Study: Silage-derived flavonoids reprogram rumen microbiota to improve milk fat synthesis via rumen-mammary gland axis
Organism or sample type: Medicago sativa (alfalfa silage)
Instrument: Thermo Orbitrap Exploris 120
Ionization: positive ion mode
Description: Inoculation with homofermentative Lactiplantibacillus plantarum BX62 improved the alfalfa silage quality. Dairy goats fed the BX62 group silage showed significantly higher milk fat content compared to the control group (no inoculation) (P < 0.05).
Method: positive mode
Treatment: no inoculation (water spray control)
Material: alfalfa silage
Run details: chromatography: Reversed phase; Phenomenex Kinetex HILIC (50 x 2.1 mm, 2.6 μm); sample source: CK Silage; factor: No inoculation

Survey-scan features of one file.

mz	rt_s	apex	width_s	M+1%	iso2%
479.2041	255	4.5e6	6	31	-
444.4048	255	3.7e6	5	27	-
345.2037	255	3.4e6	3	21	-
397.2351	255	3.1e6	5	-	-
201.1484	255	2.5e6	4	-	-
391.2456	255	2.3e6	8	-	-
342.2625	255	2.3e6	3	-	-
355.1539	255	1.9e6	3	28	-
618.4072	255	1.8e6	8	-	-
457.2223	255	1.6e6	3	-	-
349.2353	255	5.1e6	5	-	-
251.2004	255	4.5e6	3	-	-
373.1987	255	1.8e6	3	-	-
389.2299	255	1.8e6	3	-	-
966.5114	256	6.3e6	9	33	-
797.4683	256	6.1e6	6	39	12
599.3933	256	5.0e6	7	37	-
351.2525	256	4.9e6	4	-	-
286.3104	256	4.3e6	4	23	-
273.1848	256	4.1e6	9	23	-
269.2111	256	2.7e6	3	-	-
289.2524	256	2.6e6	5	24	-
104.8373	256	2.1e6	6	-	-
175.1480	256	1.9e6	7	-	-
103.0864	256	4.1e6	4	-	-
402.3214	256	3.2e6	6	27	-
327.2530	256	2.7e6	4	-	-
225.1848	256	2.7e6	3	-	-
243.1953	256	2.4e6	3	-	-
179.1429	256	2.2e6	4	-	-
353.2091	256	1.7e6	9	-	-
265.1778	256	1.6e6	3	-	-
360.3108	256	2.3e6	4	24	-
235.2055	256	1.5e6	4	-	-
404.2644	256	1.4e6	6	-	-
303.2318	257	9.0e6	8	21	-
416.3007	257	2.2e6	4	28	-
253.2160	257	1.9e6	4	-	-
263.2368	257	1.0e7	4	19	-
281.2111	257	9.9e6	3	19	12
281.2474	257	8.5e6	4	20	-
288.2533	257	3.7e6	4	-	-
267.1566	257	3.5e6	3	-	-
245.1747	257	2.6e6	3	-	-
245.2262	257	2.3e6	5	19	-
357.2636	257	2.3e6	5	-	-
293.2838	257	2.2e6	3	-	-
407.3268	258	2.8e6	3	23	-
301.2161	258	2.0e6	7	-	-
355.2247	258	1.5e6	4	-	-
264.2039	258	1.4e6	5	-	-
295.1904	258	4.9e6	3	16	-
1045.5588	258	1.8e6	4	46	-
317.1723	258	8.3e6	3	17	-
277.1797	258	7.3e6	3	17	-
357.2036	258	6.1e6	3	23	-
360.2509	258	5.2e6	3	24	-
345.2397	258	4.7e6	5	24	-
326.2322	258	2.6e6	3	-	-
347.1618	258	2.4e6	3	-	-
287.2369	258	2.0e6	5	23	-
375.1932	258	1.7e6	4	-	-
263.2005	259	7.4e6	5	-	-
311.2581	259	2.9e6	7	-	-
366.2041	259	2.4e6	3	-	-
254.2478	259	2.1e6	9	-	-
404.2795	259	1.4e6	3	-	-
327.0779	259	1.4e6	2	-	-
298.2740	259	1.0e7	6	19	-
493.2807	259	3.3e6	3	32	-
344.3158	259	2.7e6	4	17	-
515.2629	259	2.6e6	3	26	-
362.2668	259	2.2e6	5	-	-
455.2407	259	2.1e6	3	28	-
422.2897	259	1.8e6	5	28	-
597.2710	259	1.8e6	4	35	-
291.1568	259	1.8e6	3	-	-
270.1852	259	1.7e6	3	-	-
382.2945	259	1.7e6	6	-	-
284.3310	259	1.4e6	17	-	-
373.3062	259	1.3e6	3	-	-
450.2850	259	2.0e6	3	41	-
323.2767	259	1.8e6	5	-	-
85.0760	260	1.0e7	2	-	-
445.3136	260	1.9e6	3	-	-
388.3056	260	1.4e6	7	-	-
435.2737	260	2.5e6	4	28	-
337.2535	260	2.3e6	3	-	-
452.3012	260	2.1e6	3	34	-
440.3584	260	1.7e6	3	-	-
361.2949	260	4.5e6	4	20	-
281.1724	260	2.6e6	3	-	-
259.1903	260	2.5e6	3	-	-
253.1798	260	2.5e6	3	-	-
213.1484	260	2.3e6	5	-	-
346.2586	260	2.3e6	3	-	-
457.2564	260	2.2e6	3	32	-
207.1379	260	2.1e6	3	-	-
312.3260	260	2.1e6	7	-	-
255.1954	260	1.8e6	5	-	-
446.2884	260	1.8e6	5	27	-
301.2372	260	1.4e6	3	-	-
275.1619	260	1.3e6	3	-	-
342.3730	261	9.4e6	4	27	-
322.2740	261	8.7e6	5	-	-
426.3216	261	8.2e6	3	25	-
316.2246	261	8.0e6	8	19	-
383.2776	261	5.7e6	4	24	-
312.2531	261	5.5e6	5	19	-
354.2620	261	4.9e6	4	21	-
359.2791	261	3.4e6	5	16	-
641.2977	261	1.4e6	3	46	-
448.3038	261	4.1e6	3	25	-
332.2796	262	3.7e6	5	21	-
172.1331	262	3.2e6	5	-	-
215.1640	262	2.9e6	3	-	-
265.2162	262	2.7e6	5	20	-
501.3917	262	8.6e6	3	34	-
425.3781	262	5.0e6	3	36	-
393.3116	262	2.2e6	3	26	-
270.2428	262	2.1e6	12	-	-
85.0759	262	9.1e6	2	-	-
469.4002	262	3.7e6	4	27	-
458.3125	262	3.6e6	3	30	-
370.3316	262	3.4e6	4	19	-
289.1780	262	2.9e6	4	-	-
393.2613	262	2.8e6	12	-	-
249.2212	262	2.5e6	3	-	-
423.2722	262	2.4e6	5	28	-
378.2623	262	1.5e6	4	-	-
293.1727	262	1.4e6	3	-	-
661.4270	262	1.4e6	9	-	-
211.1328	262	1.3e6	4	-	-
1013.5315	262	1.2e6	3	53	-
334.2354	263	7.9e6	6	18	-
305.2475	263	5.7e6	16	23	-
625.2662	263	2.5e6	4	-	-
313.1775	263	2.3e6	4	-	-
455.3523	263	1.9e6	4	28	-
99.0551	263	1.6e6	3	-	-
349.1774	263	1.3e6	8	-	-
437.3419	263	1.3e6	4	-	-
363.2142	263	7.1e6	3	21	-
356.2796	263	6.7e6	4	20	-
341.2320	263	1.8e6	3	-	-
358.2579	263	1.7e6	3	-	-
329.2686	263	1.5e6	7	-	-
386.2903	263	1.3e6	3	-	-
391.2632	263	1.2e6	6	-	-
323.2217	263	8.5e6	3	20	-
364.2548	263	2.5e6	6	-	-
421.2563	264	5.7e6	5	24	-
408.2745	264	2.9e6	4	-	-
276.2321	264	2.8e6	3	-	-
331.1879	264	8.5e6	3	19	-
341.2687	264	7.3e6	8	-	-
327.2321	264	4.5e6	3	24	-
789.4397	264	2.5e6	3	49	-
326.2318	264	1.8e6	3	-	-
489.3671	264	1.4e6	5	-	-
324.2622	265	2.1e6	6	-	-
460.3065	265	1.7e6	3	35	-
609.2711	265	7.1e6	3	39	-
416.2904	265	5.8e6	3	29	-
449.3741	265	1.2e6	8	-	-
289.2162	265	8.9e6	3	16	-
235.1692	265	6.6e6	5	17	-
249.1849	265	4.6e6	3	16	-
267.1955	265	4.2e6	6	19	-
370.2953	265	3.6e6	4	25	-
450.3213	265	1.3e6	4	-	-
551.2655	266	6.1e6	3	38	-
363.1932	266	3.7e6	3	19	-
185.1324	266	1.2e6	4	-	-
327.2529	266	5.3e6	4	14	-
457.3678	266	4.2e6	3	33	-
307.2631	266	3.8e6	8	29	-
291.2318	266	3.2e6	4	-	-
201.1637	266	2.9e6	3	20	-
290.2113	266	2.9e6	6	-	-
503.3556	266	2.8e6	3	25	-
221.1536	266	1.6e6	4	-	-
625.4082	266	1.5e6	2	-	-
481.3744	266	1.5e6	3	-	-
88.6085	266	1.4e6	4	-	-
455.2772	266	1.3e6	4	-	-
331.1671	266	9.5e6	4	23	7
607.3972	266	9.4e6	3	40	10
257.1899	266	6.7e6	6	22	26
309.2424	266	5.7e6	4	18	-
193.1586	266	5.5e6	3	-	-
498.4001	266	3.6e6	3	31	-
612.4598	266	2.9e6	3	37	-
368.2790	266	2.6e6	5	21	-
203.1430	266	2.4e6	3	-	-
163.1228	266	1.6e6	114	-	-
569.2760	266	1.6e6	3	40	-
241.1947	266	1.5e6	3	-	-
85.0759	267	9.9e6	2	-	-
325.2735	267	6.3e6	11	23	-
493.3619	267	2.6e6	4	40	-
499.3762	267	2.3e6	3	30	-
259.2054	267	4.6e6	4	21	-
655.2765	267	2.3e6	3	44	-
571.4354	267	2.0e6	3	42	-
281.1723	267	1.8e6	3	-	-
227.1640	267	1.8e6	5	-	-
333.2417	267	1.6e6	3	-	-
761.4477	267	1.3e6	5	52	-
323.2215	268	8.7e6	3	20	-
345.2036	268	5.4e6	3	24	-
375.2507	268	3.0e6	3	23	-
382.2657	268	2.8e6	3	-	-
305.2107	268	2.6e6	3	-	-
446.4203	268	2.5e6	5	27	-
373.2350	268	2.1e6	3	-	-
424.3053	268	1.5e6	4	-	-
392.2566	268	1.3e6	2	-	-
335.2579	268	9.4e6	4	17	-
209.1535	268	2.7e6	5	-	-
565.2449	268	1.5e6	3	49	-
425.2890	268	1.3e6	6	-	-
569.4202	268	2.5e6	3	48	-
247.2057	268	1.6e6	5	-	-
743.4364	268	1.4e6	5	-	-
567.4038	268	1.3e6	5	-	-
327.2320	269	3.8e6	3	-	-
610.4445	269	2.3e6	2	38	-
1091.5395	269	2.1e6	5	61	-
633.4931	269	1.9e6	3	57	-
340.2844	269	1.6e6	5	-	-
637.5514	269	1.3e6	2	-	-
407.2776	269	3.5e6	5	-	-
633.4164	269	2.0e6	6	47	-
429.2615	269	1.4e6	4	-	-
611.2846	269	1.2e6	8	-	-
1069.5576	269	8.2e6	5	65	22
597.3695	269	3.6e6	2	38	-
299.2580	269	2.0e6	3	-	-
426.3212	269	1.9e6	3	38	-
343.2842	270	4.4e6	11	-	-
392.2792	270	2.1e6	3	-	-
395.2774	270	1.2e6	14	-	-
321.1399	270	9.1e6	3	18	7
213.1058	270	9.1e6	3	12	-
587.3430	270	6.4e6	2	33	-
485.3949	270	2.8e6	4	28	-
304.1597	270	2.4e6	3	-	-
171.0588	270	2.2e6	3	-	-
467.3840	270	2.2e6	5	32	-
328.2415	270	2.1e6	2	-	-
195.0953	270	2.0e6	3	-	-
227.1215	270	2.0e6	3	-	-
460.3281	270	1.6e6	3	-	-
209.1109	271	7.1e6	3	14	-
311.2581	271	3.5e6	8	16	-
282.1778	271	2.7e6	3	-	-
228.1957	271	2.6e6	3	-	-
169.1221	271	1.7e6	4	-	-
597.3070	271	1.6e6	3	34	-
229.1797	271	1.2e6	3	-	-
567.2604	271	1.3e6	5	-	-
268.2634	271	8.5e6	4	17	-
623.2502	271	5.3e6	3	42	-
340.3209	271	4.0e6	4	-	-
465.4058	271	1.7e6	2	-	-
618.4285	271	1.7e6	3	37	-
358.3313	271	1.5e6	4	-	-
314.3415	271	1.3e6	8	-	-
609.5203	272	7.1e6	4	34	-
591.5096	272	6.5e6	2	39	-
301.1408	272	6.5e6	3	18	-
611.5359	272	6.0e6	3	39	14
149.0231	272	3.5e6	3	-	-
309.2787	272	2.8e6	4	26	-
343.3321	272	2.6e6	4	-	-
353.2675	272	2.5e6	9	-	-
649.5127	272	2.5e6	4	38	-
331.2840	272	2.3e6	4	-	-
345.2998	272	1.9e6	2	-	-
575.5150	272	1.9e6	2	-	-
577.5300	272	1.7e6	2	-	-
183.1378	272	1.3e6	4	-	-
631.5023	272	8.1e6	3	47	-
357.3108	272	7.3e6	4	26	-
334.2147	272	7.1e6	3	-	-
245.2262	272	6.3e6	4	22	-
352.2248	272	6.0e6	5	-	-
615.5070	272	5.3e6	3	41	19
556.4424	272	4.9e6	3	34	-
561.3974	272	4.3e6	3	35	-
313.2736	272	4.3e6	5	19	-
99.0551	272	3.6e6	4	-	-
251.2369	272	3.5e6	3	21	-
376.2843	272	2.9e6	5	26	-
339.2891	272	2.8e6	5	-	-
539.4157	272	2.4e6	4	30	-
398.3376	272	2.2e6	3	-	-
353.3162	272	1.9e6	4	-	-
397.3427	272	1.9e6	3	-	-
214.1800	272	1.9e6	4	-	-
411.3223	272	1.7e6	8	-	-
559.5196	272	1.7e6	2	-	-
83.0603	272	1.5e6	4	-	-
627.5309	272	8.2e6	4	33	14
359.3266	272	6.5e6	6	21	-
338.3052	272	3.4e6	5	-	-
633.5183	272	3.2e6	3	32	-
400.3058	272	2.8e6	6	25	-
109.1010	272	2.6e6	5	-	-
399.3221	272	1.3e6	3	-	-
243.2105	272	1.3e6	8	-	-
263.2005	273	5.6e6	4	19	-
656.4868	273	3.3e6	4	53	-
201.1484	273	2.1e6	4	-	-
339.3006	273	2.0e6	4	-	-
249.1849	273	1.9e6	4	-	-
618.5077	273	1.7e6	3	58	-
104.1069	273	1.6e6	2	-	-
159.1207	273	1.2e6	5	-	-
261.2211	273	5.1e6	6	-	-
467.3484	273	3.8e6	3	26	-
217.1585	273	1.9e6	3	-	-
370.2949	273	1.6e6	4	-	-
189.1636	273	1.2e6	3	-	-
235.1691	273	9.0e6	4	19	-
377.2087	273	7.6e6	3	23	-
419.2405	273	3.8e6	3	29	-
652.5148	273	3.1e6	4	42	-
265.2161	273	2.6e6	4	-	-
155.1065	273	2.5e6	5	-	-
239.1793	273	1.7e6	4	-	-
442.3164	273	1.6e6	4	-	-
293.2469	273	1.5e6	8	-	-
295.2627	273	1.3e6	4	-	-
241.1797	274	4.9e6	3	12	-
439.3573	274	2.5e6	8	-	-
654.5307	274	2.2e6	3	36	-
347.2579	274	2.0e6	8	-	-
344.2783	274	2.0e6	5	-	-
470.3485	274	1.3e6	4	-	-
397.2944	274	1.3e6	11	-	-
227.1641	274	5.6e6	3	14	-
325.2373	274	4.6e6	5	21	-
181.1221	274	3.8e6	5	-	-
95.0854	274	2.9e6	5	-	-
380.2780	274	1.9e6	3	-	-
674.4979	274	1.5e6	4	32	-
141.0909	274	1.4e6	5	-	-
319.2262	274	9.7e6	3	22	-
388.3419	274	2.6e6	6	-	-
658.5066	274	2.4e6	4	37	-
195.1378	274	2.0e6	5	-	-
379.2245	274	1.7e6	5	-	-
291.1954	275	1.0e7	3	16	-
942.5139	275	6.5e6	5	37	12
963.4918	275	3.5e6	5	62	26
233.2263	275	2.9e6	3	-	-
630.4713	275	2.2e6	3	35	-
372.2743	275	1.7e6	7	-	-
653.4402	275	1.6e6	2	-	-
612.4618	275	4.8e6	3	30	-
641.5461	275	3.4e6	3	39	-
436.3059	275	2.3e6	4	34	-
617.4241	275	1.8e6	4	-	-
574.4839	275	1.8e6	3	-	-
666.5304	275	1.7e6	4	47	-
372.3470	275	1.2e6	5	-	-
623.5360	276	8.6e6	3	40	-
179.1429	276	8.5e6	3	18	-
406.2950	276	5.9e6	4	27	-
377.2298	276	4.7e6	3	18	-
259.2054	276	4.1e6	9	19	-
307.1879	276	3.5e6	3	-	-
285.2059	276	2.4e6	3	-	-
273.2058	276	2.4e6	3	-	-
428.2772	276	2.2e6	3	-	-
418.3050	276	2.1e6	2	26	-
419.2776	276	1.6e6	6	-	-
355.2479	276	1.4e6	3	-	-
333.1825	276	4.3e6	4	-	-
430.2930	276	3.9e6	4	31	-
470.3843	276	2.0e6	4	34	-
614.4853	276	6.4e6	4	32	10
622.5045	276	4.4e6	3	39	-
570.4212	276	1.8e6	3	-	-
619.4399	277	4.8e6	3	35	-
343.2844	277	4.8e6	3	-	-
611.4284	277	4.6e6	3	37	-
405.2611	277	3.9e6	6	27	-
557.4569	277	2.8e6	2	44	77
385.3423	277	1.9e6	3	-	-
575.3759	277	1.3e6	3	-	-
374.2900	277	9.1e6	3	25	-
337.2735	277	7.6e6	5	21	-
388.3057	277	6.9e6	3	24	-
404.3006	277	6.0e6	3	26	-
340.2842	277	5.2e6	5	22	-
307.2631	277	4.4e6	4	25	-
434.3111	277	3.7e6	3	-	-
